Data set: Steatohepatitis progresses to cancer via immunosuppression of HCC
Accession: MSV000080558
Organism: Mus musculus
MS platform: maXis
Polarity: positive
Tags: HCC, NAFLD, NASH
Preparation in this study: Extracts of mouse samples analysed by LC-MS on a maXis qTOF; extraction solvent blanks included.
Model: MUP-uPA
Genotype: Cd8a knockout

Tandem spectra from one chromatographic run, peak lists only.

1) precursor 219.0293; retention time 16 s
over 15%:
104.108, 219.031
up to 15%:
135.978, 141.107, 149.993, 150.923, 174.023, 177.060, 217.067

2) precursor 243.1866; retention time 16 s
over 15%:
104.108, 203.055
up to 15%:
105.110, 168.077, 185.962, 207.214, 221.065, 226.073, 243.188

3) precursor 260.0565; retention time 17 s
over 15%:
260.057
up to 15%:
85.032, 86.096, 96.922, 112.052, 126.026, 126.070, 128.083, 129.107, 129.145, 130.085, 132.101, 136.077, 137.046, 147.078, 147.116, 148.005, 148.062, 159.146, 162.084, 169.991, 173.051, 185.094, 185.954, 192.036, 223.050, 228.131, 240.127, 241.202, 243.139, 244.127, 244.168, 250.178, 258.099, 258.140, 258.174

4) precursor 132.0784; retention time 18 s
over 15%:
86.097, 90.055, 132.078
up to 15%:
87.100

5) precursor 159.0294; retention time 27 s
over 15%:
97.969, 116.984, 131.974, 159.030
up to 15%:
84.963, 85.011, 119.014, 125.001, 128.949, 129.124, 129.975, 134.961, 134.995, 151.048

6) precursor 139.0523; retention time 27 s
over 15%:
139.051
up to 15%:
93.047, 98.974, 121.042, 121.107, 130.963, 135.000

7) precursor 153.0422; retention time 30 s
over 15%:
153.043
up to 15%:
106.991, 110.038, 110.106, 112.007, 124.089, 130.890, 130.980, 132.006, 135.027, 136.015, 137.046, 140.987, 151.044

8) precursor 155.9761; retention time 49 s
over 15%:
106.994, 111.989, 112.015, 115.034, 115.088, 128.071, 130.002, 133.982, 150.976, 155.972

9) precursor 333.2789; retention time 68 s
over 15%:
331.262, 333.283
up to 15%:
84.046, 86.092, 120.082, 123.014, 133.107, 135.080, 136.935, 137.133, 150.059, 151.153, 164.069, 165.037, 166.088, 167.095, 189.170, 190.062, 191.128, 197.154, 207.147, 216.970, 217.084, 229.196, 252.139, 255.237, 261.259, 265.053, 266.154, 274.085, 282.985, 283.035, 287.229, 301.134, 317.163, 329.898

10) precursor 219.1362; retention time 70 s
over 15%:
132.104, 219.139
up to 15%:
86.100, 125.989, 130.056, 136.930, 156.077, 173.130, 177.011, 178.951, 178.984, 190.924, 194.938, 195.018, 196.053, 202.068, 212.149

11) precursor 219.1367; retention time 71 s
over 15%:
132.102, 173.124, 195.020, 201.128, 219.137
up to 15%:
84.088, 86.097, 125.986, 126.030, 126.101, 131.000, 141.001, 165.088, 175.057, 177.016, 190.031, 193.129, 196.956, 203.180, 209.950

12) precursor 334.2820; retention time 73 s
over 15%:
86.096, 102.039, 102.057, 107.084, 121.104, 145.109, 150.057, 150.137, 161.096, 161.132, 165.171, 167.081, 169.158, 175.073, 179.020, 183.129, 187.997, 193.864, 227.208, 229.118, 237.005, 242.100, 258.063, 261.042, 269.226, 272.018, 280.923, 284.106, 289.252, 291.135, 291.272, 311.193, 316.134, 332.171, 332.265, 334.285

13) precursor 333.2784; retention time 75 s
over 15%:
166.087, 331.263, 333.279
up to 15%:
81.067, 88.968, 100.075, 115.040, 120.080, 126.058, 133.104, 147.089, 151.152, 154.049, 171.054, 173.128, 186.899, 190.054, 204.036, 205.119, 213.091, 213.171, 215.029, 217.084, 218.108, 227.102, 232.039, 233.120, 269.242, 273.136, 279.013, 285.174, 289.259, 296.971, 326.158, 331.182, 331.219

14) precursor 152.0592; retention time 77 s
over 15%:
152.059
up to 15%:
114.989, 119.017, 125.005, 134.943, 135.032

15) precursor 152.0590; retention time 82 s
over 15%:
152.057
up to 15%:
92.949, 109.989, 110.037, 125.004, 131.001, 135.031, 143.003, 149.047

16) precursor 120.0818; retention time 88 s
over 15%:
120.083
up to 15%:
103.055, 111.006

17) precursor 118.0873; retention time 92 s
over 15%:
118.088
up to 15%:
78.994

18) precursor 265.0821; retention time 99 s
over 15%:
245.225, 265.083
up to 15%:
94.073, 112.030, 115.094, 121.036, 122.071, 129.104, 134.104, 139.036, 142.000, 146.065, 149.017, 150.079, 177.167, 183.115, 185.105, 186.080, 194.130, 199.131, 200.131, 201.928, 215.152, 220.071, 221.076, 228.064, 238.136, 246.087, 246.156, 247.057, 248.075, 248.117, 257.075, 257.143, 263.237

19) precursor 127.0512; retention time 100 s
over 15%:
84.959, 127.048
up to 15%:
84.016, 109.103, 110.027

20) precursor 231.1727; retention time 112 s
over 15%:
86.096, 231.174
up to 15%:
79.052, 84.083, 85.029, 86.074, 87.100, 106.028, 116.074, 117.073, 123.115, 126.030, 127.026, 131.071, 132.102, 160.076, 161.032, 166.061, 173.129, 174.065, 184.092, 185.169, 186.112, 186.175, 188.117, 192.987, 196.063, 197.058, 197.076, 203.133, 205.035, 212.127, 213.112, 213.157, 229.118, 229.161

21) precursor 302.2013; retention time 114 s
over 15%:
102.091, 123.117, 159.115, 185.164, 187.109, 213.160, 284.161, 300.181, 302.202
up to 15%:
84.079, 85.085, 87.054, 102.052, 110.071, 116.071, 123.084, 127.088, 143.093, 148.123, 156.081, 156.140, 183.148, 184.081, 185.140, 187.093, 188.113, 216.084, 224.069, 235.142, 238.164, 247.065, 261.064, 269.122, 279.089, 293.095, 298.150

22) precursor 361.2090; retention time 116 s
over 15%:
86.095, 88.041, 102.057, 116.071, 120.082, 129.102, 132.104, 133.090, 135.980, 136.074, 157.096, 177.107, 184.099, 200.129, 201.112, 203.105, 214.114, 220.088, 227.182, 231.104, 233.154, 243.137, 247.172, 261.083, 261.147, 307.159, 308.168, 309.171, 324.672, 327.190, 337.179, 350.211, 359.129, 359.179, 359.210, 359.658

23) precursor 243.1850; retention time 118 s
over 15%:
87.103, 116.071, 123.115, 138.065, 185.124, 225.075, 226.075, 243.187
up to 15%:
84.078, 86.053, 86.093, 102.091, 125.003, 126.062, 136.078, 165.984, 170.051, 172.106, 175.030, 184.073, 197.031, 197.065, 197.165, 198.135, 199.086, 199.104, 200.141, 207.016, 208.134, 218.982, 224.094, 225.123, 233.052, 241.220

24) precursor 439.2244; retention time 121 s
over 15%:
116.072, 143.115, 171.113, 199.109, 212.106, 213.082, 215.144, 235.118, 263.144, 325.189, 327.167, 352.193, 354.175, 354.667, 355.182, 389.696, 439.220
up to 15%:
93.046, 141.066, 166.039, 169.068, 217.102, 227.108, 233.111, 241.085, 267.118, 278.164, 305.066, 305.144, 309.137, 339.223, 390.197, 421.126, 422.159, 424.148, 425.106

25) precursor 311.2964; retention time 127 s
over 15%:
79.056, 81.071, 83.085, 84.044, 85.101, 95.087, 97.102, 111.120, 116.070, 121.102, 126.138, 129.102, 130.087, 135.119, 136.043, 137.135, 139.110, 140.088, 148.120, 149.014, 149.133, 157.128, 194.161, 199.142, 213.135, 215.138, 247.246, 265.054, 265.254, 266.124, 274.102, 285.278, 299.059, 304.153, 309.093, 311.298

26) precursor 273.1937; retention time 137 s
over 15%:
160.113, 214.145, 273.196
up to 15%:
86.099, 97.060, 101.057, 110.970, 116.073, 124.122, 125.128, 127.038, 128.107, 129.103, 140.121, 167.066, 167.135, 168.071, 168.139, 197.076, 201.104, 207.035, 212.114, 213.075, 216.158, 229.152, 232.118, 235.075, 236.069, 243.061, 247.011, 250.301, 254.142, 258.170, 259.150, 261.110, 266.136

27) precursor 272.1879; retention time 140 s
over 15%:
86.098, 160.109, 171.130, 202.107, 241.068, 272.187
up to 15%:
81.069, 126.056, 129.103, 133.105, 136.079, 145.046, 145.064, 147.120, 164.075, 170.114, 173.130, 186.133, 196.107, 199.006, 210.042, 221.103, 223.131, 225.134, 228.119, 235.104, 239.114, 248.179, 250.092, 252.129, 257.086, 259.139, 269.254, 270.211

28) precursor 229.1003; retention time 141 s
over 15%:
183.093, 229.100
up to 15%:
84.047, 86.099, 87.046, 140.962, 151.833, 167.109, 169.063, 172.097, 173.129, 182.072, 184.096, 189.073, 189.798, 193.064, 197.139, 198.120, 207.124, 217.074

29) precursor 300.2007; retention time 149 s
over 15%:
102.092, 193.143, 300.200
up to 15%:
84.080, 85.027, 101.076, 115.069, 123.116, 124.086, 128.109, 136.005, 152.086, 159.066, 159.093, 160.072, 162.076, 162.096, 171.122, 172.071, 185.029, 202.118, 207.035, 209.111, 216.124, 227.139, 239.093, 245.156, 246.158, 250.154, 257.127, 258.168, 277.099, 285.128, 286.127, 289.059, 298.162

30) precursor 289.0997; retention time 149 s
over 15%:
289.101
up to 15%:
85.043, 113.074, 123.120, 130.102, 136.037, 138.026, 141.001, 143.099, 145.051, 155.816, 157.100, 164.059, 173.131, 175.146, 189.104, 190.125, 193.139, 197.071, 202.109, 205.073, 210.095, 223.127, 223.823, 226.111, 228.791, 229.222, 235.109, 243.091, 245.073, 248.120, 252.162, 256.840, 257.163, 279.058, 279.157

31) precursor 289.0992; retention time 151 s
over 15%:
289.099
up to 15%:
86.060, 86.097, 102.092, 129.068, 143.090, 160.077, 162.139, 170.085, 185.072, 186.136, 193.143, 202.108, 206.100, 211.141, 215.072, 218.091, 223.131, 223.829, 224.166, 227.056, 233.070, 233.112, 234.094, 243.100, 244.080, 252.828, 256.149, 260.982, 262.093, 270.783, 271.027, 285.201, 286.201, 287.158, 287.188

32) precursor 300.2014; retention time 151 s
over 15%:
116.059, 130.064, 132.083, 143.099, 159.093, 193.141, 216.127, 250.156, 275.043, 298.129, 300.201
up to 15%:
85.103, 114.055, 116.073, 132.104, 147.077, 153.098, 167.026, 168.087, 170.063, 170.110, 171.127, 184.140, 194.121, 201.122, 202.110, 206.152, 207.126, 217.140, 221.112, 226.940, 235.082, 241.016, 250.105, 285.135, 291.201

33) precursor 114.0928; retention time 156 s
over 15%:
114.092
up to 15%:
90.947

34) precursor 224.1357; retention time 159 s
over 15%:
86.089, 119.002, 120.914, 122.062, 125.082, 126.090, 139.099, 145.089, 152.001, 152.943, 157.037, 158.075, 159.971, 160.969, 167.021, 171.107, 173.103, 180.143, 180.182, 181.000, 182.018, 184.039, 201.213, 202.187, 203.077, 214.091, 221.068, 224.133
up to 15%:
193.117, 201.118, 211.123

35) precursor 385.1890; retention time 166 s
over 15%:
123.054, 124.060, 127.087, 136.108, 139.051, 182.075, 229.163, 233.110, 263.143, 268.168, 337.208, 365.207, 366.150, 385.190
up to 15%:
93.068, 116.074, 125.080, 128.106, 130.112, 147.116, 149.116, 151.115, 159.118, 167.027, 171.109, 199.109, 246.161, 249.086, 258.118, 303.173, 315.136, 352.879, 377.683, 379.169, 383.231, 383.347

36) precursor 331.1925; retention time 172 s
over 15%:
116.070, 207.124, 209.138, 313.183, 331.192
up to 15%:
86.098, 93.045, 100.072, 112.086, 120.085, 132.104, 137.135, 155.088, 159.095, 159.119, 163.105, 181.110, 186.140, 198.136, 201.120, 202.136, 211.117, 212.170, 213.176, 214.133, 234.141, 249.163, 265.103, 265.164, 267.181, 268.161, 287.212, 311.115, 311.166, 312.300, 313.296

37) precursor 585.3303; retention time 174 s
over 15%:
129.104, 585.328
up to 15%:
86.097, 128.110, 143.043, 143.125, 169.100, 183.151, 186.089, 201.123, 213.131, 219.143, 230.082, 230.155, 243.114, 244.133, 300.208, 301.124, 342.113, 343.163, 343.239, 390.793, 411.158, 451.177, 456.170, 471.212, 476.216, 482.271, 482.543, 524.231, 567.301, 582.267, 583.205, 583.277, 583.384, 583.760

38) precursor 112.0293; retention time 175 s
over 15%:
93.020, 109.041, 112.030
up to 15%:
75.008, 88.008, 97.029, 99.021

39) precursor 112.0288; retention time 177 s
over 15%:
99.021, 112.031
up to 15%:
88.024, 93.020, 109.020

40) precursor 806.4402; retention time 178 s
over 15%:
489.288, 806.439
up to 15%:
129.068, 186.098, 200.104, 214.889, 219.136, 261.083, 267.113, 287.188, 289.098, 301.152, 325.186, 327.257, 366.211, 367.177, 415.237, 431.209, 462.121, 467.737, 536.781, 544.691, 546.291, 560.332, 561.316, 571.871, 618.642, 632.470, 649.259, 667.265, 679.991, 703.582, 803.329, 803.398, 804.384, 804.449
